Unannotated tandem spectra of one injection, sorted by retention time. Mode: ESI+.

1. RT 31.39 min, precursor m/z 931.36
922.188, 6; 913.533, 61; 912.449, 100; 894.607, 52; 887.481, 66; 876.430, 12; 858.861, 15; 849.327, 6; 843.266, 20; 799.674, 10; 711.476, 8; 693.329, 10; 679.433, 28; 678.601, 7; 671.596, 7; 670.537, 93; 669.556, 27; 591.352, 11; 579.585, 8; 573.247, 6; 529.136, 19; 485.232, 14; 397.215, 28; 385.118, 46; 341.174, 39; 309.205, 20; 297.334, 7; 265.067, 9

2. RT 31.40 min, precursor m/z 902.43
885.268, 9; 884.203, 62; 883.132, 60; 866.361, 4; 865.131, 2; 843.606, 7; 842.528, 13; 813.277, 4; 706.882, 3; 696.463, 5; 695.467, 6; 694.715, 2; 685.456, 3; 625.630, 10; 624.465, 64; 623.493, 26; 603.520, 6; 593.422, 12; 592.331, 60; 575.338, 26; 574.315, 100; 556.285, 3; 555.240, 2; 514.386, 10; 427.311, 3; 426.387, 7; 385.223, 3; 264.064, 3

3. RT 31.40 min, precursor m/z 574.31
556.237, 20; 530.553, 13; 515.294, 23; 514.243, 100; 508.347, 7; 485.726, 4; 480.157, 5; 413.319, 5; 400.127, 6; 385.294, 16; 379.200, 5; 354.227, 5; 321.255, 6; 318.093, 4; 312.270, 7; 309.787, 11; 293.262, 8; 267.018, 8; 264.099, 52; 246.083, 5; 227.266, 6; 221.096, 5; 210.844, 7; 204.147, 23; 182.949, 8; 173.036, 7; 171.088, 5; 170.062, 4

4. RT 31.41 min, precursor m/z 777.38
759.366, 28; 749.715, 1; 741.225, 1; 733.672, 1; 731.479, 4; 599.330, 16; 572.372, 32; 554.431, 100; 536.502, 16; 535.880, 2; 508.586, 2; 497.312, 1; 481.432, 2; 480.301, 61; 466.352, 6; 394.284, 2; 376.380, 3; 340.199, 4; 322.244, 2; 294.262, 1; 280.227, 10; 275.267, 5; 273.998, 6; 257.149, 18

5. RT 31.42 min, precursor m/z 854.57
838.385, 26; 837.359, 100; 805.165, 12; 804.512, 2; 794.381, 2; 793.266, 4; 749.381, 3; 711.158, 2; 617.399, 2; 573.254, 2; 561.478, 6; 529.342, 4; 513.185, 3; 511.069, 2; 485.207, 2; 469.160, 1; 441.255, 2; 397.210, 3; 353.136, 2; 343.239, 2; 335.175, 5; 317.214, 2; 309.132, 3; 299.216, 2; 292.337, 2; 291.279, 12; 265.063, 2; 247.190, 2

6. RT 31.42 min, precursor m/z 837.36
821.816, 15; 819.254, 13; 793.386, 26; 778.357, 10; 749.375, 7; 748.744, 13; 711.629, 8; 661.140, 12; 617.150, 6; 576.808, 6; 563.302, 6; 529.402, 27; 517.270, 10; 485.216, 9; 469.299, 8; 425.138, 9; 405.280, 13; 397.268, 23; 387.215, 7; 353.184, 9; 351.212, 17; 343.211, 15; 335.211, 32; 317.102, 6; 308.973, 22; 299.193, 16; 291.202, 100; 289.097, 9

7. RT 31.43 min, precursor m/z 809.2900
791.459, 100; 790.533, 15; 789.407, 23; 773.632, 3; 613.329, 2; 586.512, 8; 584.394, 2; 568.634, 10; 566.485, 2; 550.585, 2; 494.291, 2; 482.307, 2; 480.367, 8; 294.309, 1; 271.315, 1; 257.232, 2

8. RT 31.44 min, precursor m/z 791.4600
773.443, 33; 772.428, 4; 745.460, 5; 613.331, 18; 586.545, 33; 585.649, 7; 568.476, 100; 567.719, 17; 566.775, 3; 550.517, 24; 549.910, 3; 538.577, 2; 522.579, 3; 495.347, 4; 494.269, 6; 482.318, 22; 480.235, 54; 408.303, 3; 354.279, 3; 336.313, 3; 294.334, 14; 292.265, 3; 277.171, 3; 276.219, 6; 275.237, 6; 274.235, 5; 271.140, 2; 257.185, 16

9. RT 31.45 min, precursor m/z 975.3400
939.637, 20; 931.500, 67; 887.503, 32; 873.229, 9; 843.323, 21; 781.163, 35; 736.849, 7; 733.618, 25; 723.321, 100; 667.739, 22; 649.199, 24; 617.142, 35; 573.178, 19; 561.069, 8; 531.440, 17; 517.223, 18; 485.205, 67; 473.010, 26; 459.300, 14; 447.492, 13; 441.216, 14; 397.100, 12; 385.079, 49; 341.265, 45; 311.134, 23; 309.272, 40; 297.209, 9; 267.253, 10

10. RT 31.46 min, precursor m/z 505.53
492.751, 14; 491.219, 12; 490.191, 52; 489.381, 21; 488.039, 20; 487.244, 100; 486.222, 67; 479.257, 14; 477.128, 17; 476.281, 13; 474.219, 23; 468.773, 16; 463.934, 29; 463.249, 12; 462.400, 10; 461.195, 11; 444.054, 19; 437.228, 12; 418.827, 23; 416.080, 22; 403.292, 14; 381.271, 11; 371.422, 10; 341.271, 11; 297.214, 11; 282.847, 19; 282.041, 26; 281.014, 30

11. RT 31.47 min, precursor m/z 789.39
771.615, 23; 770.984, 5; 743.450, 7; 611.385, 2; 597.263, 8; 584.427, 32; 566.531, 100; 548.415, 15; 520.531, 2; 494.284, 43; 480.343, 12; 478.343, 2; 464.157, 2; 444.336, 4; 440.339, 5; 426.502, 4; 386.222, 3; 368.365, 2; 320.288, 2; 296.191, 2; 289.253, 12; 288.167, 5; 278.234, 9; 271.315, 23; 264.312, 2; 257.126, 2; 247.983, 2; 243.274, 2

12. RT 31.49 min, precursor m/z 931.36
913.580, 53; 912.478, 100; 903.893, 10; 895.512, 8; 894.590, 30; 887.304, 28; 876.536, 15; 843.444, 12; 711.105, 9; 693.286, 8; 679.419, 25; 671.567, 11; 670.530, 32; 669.533, 10; 617.414, 10; 573.266, 9; 561.300, 7; 535.628, 8; 529.316, 23; 441.101, 16; 397.109, 17; 386.307, 7; 385.181, 38; 355.347, 8; 353.087, 8; 340.946, 24; 309.113, 17; 265.112, 11

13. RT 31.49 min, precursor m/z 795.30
777.315, 100; 775.501, 16; 774.861, 1; 759.537, 2; 599.367, 1; 572.530, 7; 571.722, 2; 570.421, 2; 554.433, 11; 552.360, 1; 536.453, 2; 480.298, 11; 280.265, 1; 257.161, 2

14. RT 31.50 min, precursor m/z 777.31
759.383, 40; 731.523, 5; 714.332, 2; 599.308, 13; 598.380, 1; 572.497, 33; 571.635, 6; 554.518, 100; 553.470, 9; 552.410, 2; 536.506, 25; 482.451, 1; 481.416, 5; 480.285, 71; 466.300, 11; 394.257, 2; 376.370, 3; 340.345, 2; 322.301, 2; 292.300, 2; 280.208, 13; 275.142, 6; 274.213, 7; 263.321, 2; 260.139, 1; 258.262, 2; 257.166, 16; 247.931, 2

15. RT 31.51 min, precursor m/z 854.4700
838.431, 15; 837.286, 100; 835.985, 3; 835.289, 2; 805.157, 39; 804.532, 5; 793.338, 4; 787.361, 2; 749.314, 2; 711.180, 3; 705.089, 1; 579.407, 2; 577.332, 1; 576.576, 1; 561.365, 23; 529.105, 3; 513.195, 2; 511.229, 5; 485.289, 2; 441.116, 3; 397.140, 4; 353.165, 3; 335.216, 3; 309.226, 3; 299.073, 2; 291.267, 9; 265.054, 2; 247.248, 3

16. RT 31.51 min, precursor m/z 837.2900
818.253, 18; 793.505, 75; 791.335, 14; 749.700, 18; 749.061, 40; 731.340, 19; 711.230, 23; 705.507, 25; 645.353, 15; 617.381, 17; 599.312, 16; 576.330, 17; 529.119, 28; 513.407, 29; 484.757, 18; 387.220, 18; 353.062, 31; 343.293, 28; 335.195, 28; 317.245, 20; 308.907, 24; 305.294, 27; 299.082, 25; 291.173, 100; 289.306, 31; 279.103, 24; 265.120, 20; 247.181, 23

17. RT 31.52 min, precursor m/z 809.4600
793.441, 1; 792.426, 9; 791.461, 100; 790.670, 25; 773.540, 2; 613.407, 2; 586.483, 7; 585.379, 2; 568.515, 10; 567.484, 2; 550.594, 2; 482.435, 2; 480.370, 10; 257.221, 2

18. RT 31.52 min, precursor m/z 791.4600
773.410, 41; 745.536, 3; 613.350, 14; 586.481, 29; 585.423, 5; 569.591, 3; 568.494, 100; 567.645, 17; 566.557, 3; 554.540, 4; 550.570, 26; 522.395, 2; 495.281, 5; 494.307, 8; 482.348, 19; 480.308, 60; 408.240, 3; 376.204, 4; 354.188, 4; 336.143, 5; 294.279, 15; 292.332, 3; 276.324, 4; 275.181, 6; 274.212, 7; 272.288, 3; 271.182, 4; 257.205, 14

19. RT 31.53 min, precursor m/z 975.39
957.781, 9; 956.591, 12; 942.854, 7; 931.488, 28; 887.361, 21; 843.396, 26; 755.574, 8; 723.429, 21; 711.281, 17; 667.449, 5; 649.204, 12; 648.576, 7; 635.381, 15; 579.276, 11; 573.143, 13; 561.242, 13; 529.398, 8; 517.143, 7; 485.034, 14; 441.208, 38; 397.222, 12; 385.256, 100; 371.343, 5; 353.102, 8; 341.127, 47; 311.252, 8; 309.146, 36; 297.321, 9

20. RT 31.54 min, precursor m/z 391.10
373.200, 1; 371.986, 20; 279.023, 43; 260.783, 9; 259.869, 4; 196.067, 2; 194.930, 3; 166.917, 26; 148.909, 100; 113.007, 7

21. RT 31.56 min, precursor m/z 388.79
372.960, 3; 372.259, 6; 371.212, 100; 370.213, 8; 360.919, 11; 353.271, 6; 352.145, 3; 345.843, 7; 344.404, 4; 326.156, 3; 324.395, 2; 299.838, 4; 297.272, 6; 296.247, 19; 292.257, 3; 291.242, 3; 290.186, 4; 275.280, 5; 273.132, 5; 270.701, 4; 269.305, 11; 256.989, 2; 239.206, 3; 233.007, 2; 217.000, 3; 213.109, 2; 195.004, 37; 166.980, 2

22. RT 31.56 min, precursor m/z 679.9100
662.482, 29; 661.466, 100; 660.215, 2; 618.015, 1; 567.541, 2; 566.467, 8; 549.513, 9; 548.452, 42; 453.491, 2; 436.356, 4; 435.283, 20; 341.180, 2; 340.227, 1; 323.338, 2; 322.196, 14; 209.202, 3

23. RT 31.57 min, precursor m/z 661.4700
644.535, 4; 643.478, 9; 565.533, 3; 564.620, 1; 549.430, 33; 548.396, 100; 547.540, 13; 531.395, 2; 530.309, 6; 454.378, 3; 452.314, 7; 436.440, 17; 435.368, 47; 417.348, 2; 342.226, 1; 341.271, 6; 340.261, 4; 339.216, 6; 323.275, 6; 322.219, 26; 321.164, 3; 228.045, 4; 227.179, 1; 226.183, 3; 210.119, 2; 209.179, 7

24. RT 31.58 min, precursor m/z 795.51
778.384, 13; 777.420, 100; 776.514, 30; 759.529, 3; 599.504, 1; 572.441, 9; 571.428, 2; 555.478, 1; 554.497, 11; 553.625, 2; 536.521, 2; 481.344, 1; 480.310, 12; 466.326, 2; 280.331, 2; 275.209, 1; 257.173, 3

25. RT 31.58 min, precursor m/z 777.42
760.612, 2; 759.528, 29; 758.495, 8; 731.570, 7; 599.318, 13; 598.443, 3; 572.421, 30; 571.417, 7; 555.677, 5; 554.574, 100; 553.484, 16; 552.564, 6; 536.591, 21; 535.513, 4; 508.533, 3; 495.376, 2; 482.268, 3; 481.342, 9; 480.252, 76; 466.384, 13; 376.332, 2; 340.226, 3; 294.242, 2; 280.274, 12; 275.277, 7; 274.256, 7; 257.192, 19; 248.141, 2

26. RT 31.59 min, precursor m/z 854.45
838.427, 9; 837.282, 68; 836.037, 2; 835.161, 1; 804.934, 100; 793.499, 3; 787.282, 6; 749.371, 2; 711.372, 1; 593.537, 2; 579.473, 2; 578.814, 4; 577.091, 3; 573.214, 2; 561.356, 44; 529.154, 2; 511.243, 7; 485.240, 2; 441.117, 2; 397.224, 2; 378.916, 1; 353.041, 3; 335.243, 3; 317.149, 2; 309.194, 3; 291.211, 7; 265.022, 1

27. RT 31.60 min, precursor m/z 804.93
787.319, 13; 577.178, 2; 561.431, 100; 511.278, 14; 351.311, 2; 284.978, 3; 277.153, 1

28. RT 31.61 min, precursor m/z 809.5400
793.361, 3; 792.429, 25; 791.491, 100; 790.585, 30; 773.403, 3; 613.353, 3; 587.589, 1; 586.431, 7; 585.560, 1; 569.525, 2; 568.500, 9; 567.609, 2; 550.549, 2; 494.347, 1; 482.418, 2; 481.324, 2; 480.329, 9; 275.289, 1; 257.227, 2

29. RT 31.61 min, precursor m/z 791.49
774.454, 4; 773.480, 34; 772.545, 11; 745.423, 4; 613.491, 12; 612.836, 4; 586.445, 30; 585.398, 11; 569.465, 12; 568.497, 100; 567.566, 17; 554.520, 6; 550.579, 23; 495.345, 6; 494.269, 11; 482.307, 24; 480.228, 65; 336.336, 4; 312.309, 5; 294.259, 14; 292.114, 3; 277.336, 4; 276.261, 5; 275.306, 6; 274.289, 9; 271.180, 5; 257.167, 15; 220.112, 4

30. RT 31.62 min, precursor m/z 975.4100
957.372, 70; 931.621, 27; 887.154, 18; 869.275, 16; 866.171, 14; 855.775, 13; 825.198, 16; 810.563, 20; 755.759, 30; 737.323, 14; 723.393, 74; 679.327, 16; 667.442, 17; 665.275, 16; 617.246, 20; 573.282, 24; 529.114, 41; 485.338, 33; 443.491, 13; 441.087, 44; 397.181, 21; 385.005, 100; 355.123, 24; 353.123, 44; 341.156, 38; 311.027, 23; 309.091, 13; 265.184, 14

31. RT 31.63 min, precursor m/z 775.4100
757.438, 34; 739.492, 2; 731.554, 2; 729.496, 6; 712.742, 2; 635.266, 2; 597.370, 17; 570.410, 40; 552.513, 100; 534.436, 18; 506.576, 1; 494.200, 6; 480.347, 66; 478.227, 1; 392.173, 2; 374.433, 2; 338.384, 2; 320.303, 6; 292.253, 3; 289.256, 2; 288.181, 2; 278.290, 9; 275.217, 5; 274.188, 7; 273.161, 3; 264.292, 2; 257.143, 20; 243.189, 2

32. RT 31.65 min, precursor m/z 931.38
913.589, 44; 912.491, 100; 894.540, 12; 887.316, 35; 866.818, 6; 843.322, 15; 824.481, 9; 813.963, 6; 708.767, 7; 679.335, 36; 670.371, 47; 635.140, 7; 591.021, 11; 573.213, 14; 529.268, 14; 516.911, 7; 491.337, 10; 485.185, 10; 441.282, 8; 397.289, 13; 384.956, 62; 380.068, 7; 353.224, 14; 341.240, 30; 309.065, 14; 292.952, 8; 267.249, 8; 264.927, 16

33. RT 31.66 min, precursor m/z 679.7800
662.491, 45; 661.496, 100; 660.027, 2; 619.011, 1; 618.015, 2; 567.525, 3; 566.475, 7; 549.441, 16; 548.434, 42; 471.407, 1; 454.320, 1; 453.378, 3; 436.416, 6; 435.348, 23; 341.353, 2; 340.329, 1; 323.240, 3; 322.216, 14; 228.228, 1; 209.235, 3

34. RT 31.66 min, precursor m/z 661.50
644.472, 4; 643.397, 11; 565.342, 4; 564.310, 1; 549.470, 32; 548.433, 100; 547.701, 19; 544.058, 1; 531.316, 3; 530.401, 9; 454.332, 3; 453.357, 6; 452.324, 7; 442.039, 2; 436.405, 12; 435.320, 53; 434.281, 8; 417.372, 3; 341.197, 7; 340.280, 3; 339.257, 6; 323.326, 6; 322.253, 28; 321.326, 5; 228.206, 3; 227.155, 2; 226.154, 2; 209.166, 7

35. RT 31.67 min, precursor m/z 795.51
778.397, 14; 777.422, 100; 776.434, 49; 759.544, 2; 599.285, 1; 573.490, 1; 572.493, 7; 571.421, 3; 555.555, 2; 554.497, 9; 553.561, 3; 552.614, 1; 536.617, 1; 481.331, 4; 480.228, 10; 466.267, 1; 280.317, 1; 275.141, 1; 257.153, 3

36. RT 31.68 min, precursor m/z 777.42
759.452, 27; 758.441, 15; 731.491, 6; 599.408, 18; 598.343, 5; 597.293, 3; 572.468, 30; 571.529, 20; 570.484, 5; 555.490, 3; 554.447, 100; 553.446, 35; 552.648, 11; 536.500, 18; 535.575, 6; 495.506, 3; 482.359, 6; 481.264, 20; 480.242, 66; 466.260, 19; 376.159, 3; 340.316, 3; 280.166, 11; 278.311, 3; 275.263, 6; 274.325, 8; 258.165, 7; 257.122, 21

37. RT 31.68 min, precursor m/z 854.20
837.285, 35; 835.529, 2; 822.263, 1; 804.965, 100; 793.288, 1; 787.362, 6; 749.443, 1; 579.203, 4; 578.553, 2; 577.158, 3; 561.480, 49; 511.286, 9; 397.149, 1; 353.115, 1; 335.171, 2; 309.083, 1; 291.202, 4

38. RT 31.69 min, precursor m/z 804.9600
787.366, 12; 577.282, 4; 561.941, 1; 561.310, 100; 511.229, 15; 351.250, 1; 285.186, 2

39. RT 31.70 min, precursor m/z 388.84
374.870, 1; 374.249, 2; 373.083, 2; 371.142, 100; 369.924, 5; 362.271, 4; 361.279, 10; 345.176, 1; 343.138, 4; 329.170, 5; 328.148, 4; 326.246, 2; 304.238, 1; 297.157, 15; 296.260, 19; 295.068, 1; 284.148, 1; 278.829, 2; 270.056, 1; 269.223, 6; 257.157, 3; 237.084, 2; 201.103, 2; 194.924, 57; 191.969, 1; 174.843, 2; 108.956, 2; 107.077, 1

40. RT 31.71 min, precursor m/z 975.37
973.613, 21; 955.987, 16; 931.164, 24; 887.110, 19; 869.225, 18; 843.567, 20; 788.686, 14; 755.444, 19; 748.935, 16; 723.397, 100; 693.213, 26; 661.348, 31; 652.535, 25; 649.214, 14; 635.444, 22; 605.116, 17; 598.694, 14; 560.624, 14; 531.605, 15; 458.111, 11; 441.257, 26; 419.715, 11; 397.342, 16; 385.301, 48; 353.259, 22; 341.024, 22; 309.013, 44; 307.352, 20

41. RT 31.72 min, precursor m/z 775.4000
757.479, 33; 739.434, 2; 729.452, 5; 597.377, 17; 570.404, 40; 553.351, 2; 552.434, 100; 534.519, 16; 506.506, 2; 497.393, 2; 494.277, 6; 480.332, 65; 478.379, 3; 462.428, 2; 392.351, 2; 376.142, 1; 374.373, 1; 338.168, 4; 320.295, 4; 292.078, 2; 278.308, 7; 275.163, 7; 274.283, 8; 273.240, 2; 271.320, 2; 257.163, 17; 255.323, 3; 245.149, 2

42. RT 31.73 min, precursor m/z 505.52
497.967, 1; 497.314, 17; 496.705, 100; 488.393, 10; 487.276, 7; 476.246, 1; 474.575, 2; 443.722, 1; 371.245, 2; 362.919, 2; 362.268, 3; 356.243, 1; 340.972, 1; 282.006, 1; 281.067, 2; 251.724, 3; 221.089, 1

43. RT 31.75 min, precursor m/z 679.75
662.460, 28; 661.495, 100; 660.125, 2; 643.393, 1; 618.033, 2; 567.484, 2; 566.474, 8; 549.481, 11; 548.397, 45; 454.353, 2; 453.454, 2; 436.379, 4; 435.338, 20; 341.305, 1; 340.324, 1; 323.210, 2; 322.174, 13; 228.204, 1; 209.119, 3

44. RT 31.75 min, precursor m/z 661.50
644.457, 2; 643.412, 8; 566.513, 1; 565.341, 6; 549.392, 33; 548.432, 100; 547.569, 14; 543.942, 2; 531.434, 1; 530.341, 7; 454.363, 3; 453.475, 5; 452.286, 8; 442.004, 1; 436.393, 14; 435.309, 50; 434.314, 9; 417.335, 3; 341.249, 5; 340.252, 5; 339.181, 4; 323.248, 6; 322.252, 26; 321.284, 3; 228.187, 3; 226.218, 2; 210.202, 1; 209.208, 7

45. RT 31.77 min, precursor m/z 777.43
759.511, 32; 758.532, 34; 731.555, 6; 730.495, 4; 599.427, 16; 598.425, 8; 572.534, 28; 571.599, 19; 570.932, 14; 554.551, 100; 553.473, 73; 552.482, 16; 536.468, 16; 535.469, 15; 482.383, 7; 481.256, 25; 480.240, 79; 466.346, 20; 394.266, 3; 376.265, 3; 294.218, 4; 280.264, 11; 279.193, 4; 278.154, 5; 275.262, 9; 274.221, 9; 258.230, 7; 257.054, 21

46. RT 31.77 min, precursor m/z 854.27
837.391, 23; 836.255, 2; 835.019, 2; 804.932, 100; 787.361, 6; 579.168, 5; 577.149, 3; 561.414, 47; 511.229, 7; 335.163, 1; 291.267, 3

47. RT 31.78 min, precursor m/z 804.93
787.340, 13; 577.181, 5; 561.401, 100; 511.268, 11; 351.140, 3; 285.143, 2; 277.162, 1

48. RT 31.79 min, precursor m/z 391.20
375.191, 1; 374.104, 4; 373.178, 9; 372.187, 15; 362.171, 5; 361.112, 6; 348.066, 1; 346.073, 1; 333.184, 1; 332.177, 2; 331.226, 5; 330.161, 2; 327.213, 1; 318.286, 2; 312.930, 2; 309.949, 2; 300.062, 2; 285.168, 1; 279.062, 37; 196.047, 3; 195.048, 5; 167.017, 34; 165.914, 2; 148.920, 100; 113.020, 5

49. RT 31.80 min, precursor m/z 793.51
776.407, 15; 775.405, 100; 757.497, 3; 597.320, 1; 570.362, 9; 553.474, 2; 552.541, 11; 534.517, 2; 494.379, 1; 480.304, 8; 275.276, 1; 257.163, 2

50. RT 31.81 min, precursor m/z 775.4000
757.474, 27; 729.536, 6; 597.374, 16; 571.414, 1; 570.542, 33; 569.928, 4; 553.458, 3; 552.455, 100; 534.473, 19; 524.457, 2; 506.462, 2; 494.352, 4; 482.309, 1; 480.317, 53; 478.311, 2; 392.159, 2; 374.413, 2; 320.307, 7; 292.263, 1; 278.270, 5; 275.145, 5; 274.173, 6; 273.292, 2; 272.099, 2; 271.323, 3; 257.108, 15; 255.167, 2; 248.042, 1

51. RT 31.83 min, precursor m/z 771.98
755.498, 13; 754.575, 15; 753.676, 36; 752.596, 47; 745.143, 6; 744.115, 6; 743.165, 11; 740.529, 7; 735.332, 12; 729.315, 6; 717.204, 11; 714.855, 10; 643.523, 6; 629.515, 7; 579.276, 7; 578.059, 9; 576.979, 100; 538.464, 6; 534.967, 13; 534.188, 9; 524.029, 7; 518.949, 19; 511.391, 8; 492.873, 32; 488.113, 7; 476.975, 7; 469.475, 7; 401.072, 6

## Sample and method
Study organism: Uncultured marine microbial community
MS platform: LTQ
Sample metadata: setting: water column depth 140 m; method: positive ionization, LTQ; extract: intact polar lipids; material: marine particulate organic matter
Study: Intact Polar Lipids from Marine Particulate Org Surface
